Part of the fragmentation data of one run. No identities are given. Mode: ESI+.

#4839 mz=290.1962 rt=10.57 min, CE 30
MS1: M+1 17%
1. mass=209.7909;height=100
2. mass=84.0815;height=48
3. mass=120.0801;height=48
4. mass=65.9192;height=44

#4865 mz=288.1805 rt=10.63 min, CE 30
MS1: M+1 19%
1. mass=288.1816;height=100
2. mass=140.8373;height=66
3. mass=190.8757;height=65
4. mass=268.0591;height=63
5. mass=136.8887;height=62

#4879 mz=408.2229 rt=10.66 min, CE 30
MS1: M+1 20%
1. mass=86.0969;height=100
2. mass=87.0445;height=82
3. mass=173.0801;height=74
4. mass=291.1948;height=64
5. mass=309.1978;height=62
6. mass=216.2519;height=50
7. mass=70.0656;height=47

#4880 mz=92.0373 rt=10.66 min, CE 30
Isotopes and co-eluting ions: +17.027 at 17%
1. mass=52.0185;height=100
2. mass=89.0022;height=79
3. mass=55.4872;height=50
4. mass=78.9205;height=44

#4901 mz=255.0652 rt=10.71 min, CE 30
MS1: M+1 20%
1. mass=255.0652;height=100
2. mass=209.2506;height=1

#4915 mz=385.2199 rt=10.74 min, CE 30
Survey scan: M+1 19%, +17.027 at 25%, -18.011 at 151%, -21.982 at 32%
1. mass=385.2187;height=100
2. mass=84.0808;height=4
3. mass=151.0397;height=3
4. mass=86.0970;height=3
5. mass=184.1218;height=3
6. mass=241.9196;height=2

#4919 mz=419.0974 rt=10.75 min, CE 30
1. mass=419.0959;height=100
2. mass=383.0764;height=52
3. mass=86.0967;height=47
4. mass=329.0665;height=35
5. mass=213.8611;height=27
6. mass=401.0824;height=26
7. mass=84.0808;height=24
8. mass=71.0855;height=19

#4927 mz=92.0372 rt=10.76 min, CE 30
1. mass=52.0185;height=100
2. mass=89.0020;height=87

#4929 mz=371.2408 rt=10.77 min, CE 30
1. mass=371.2422;height=100
2. mass=84.0811;height=6
3. mass=86.0970;height=3
4. mass=241.0971;height=3
5. mass=64.0090;height=2

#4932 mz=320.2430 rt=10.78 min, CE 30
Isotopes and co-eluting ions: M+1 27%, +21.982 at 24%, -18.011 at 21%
1. mass=302.1382;height=100
2. mass=257.1100;height=55
3. mass=144.9581;height=47

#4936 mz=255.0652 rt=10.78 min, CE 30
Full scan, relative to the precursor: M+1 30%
1. mass=255.0653;height=100
2. mass=219.1378;height=3
3. mass=139.9727;height=3
4. mass=72.0188;height=3
5. mass=83.0864;height=3
6. mass=134.8798;height=3

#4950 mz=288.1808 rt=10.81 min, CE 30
1. mass=172.9646;height=100
2. mass=191.1073;height=98
3. mass=232.9627;height=90

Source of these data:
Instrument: Thermo Q Exactive Orbitrap
Study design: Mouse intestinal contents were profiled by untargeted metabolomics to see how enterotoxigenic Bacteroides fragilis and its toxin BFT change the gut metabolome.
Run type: pooled QC
Sample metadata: chromatography: Reversed phase; Thermo Hypersil GOLD aQ (100 x 2.1mm,1.9um); material: Feces
Title: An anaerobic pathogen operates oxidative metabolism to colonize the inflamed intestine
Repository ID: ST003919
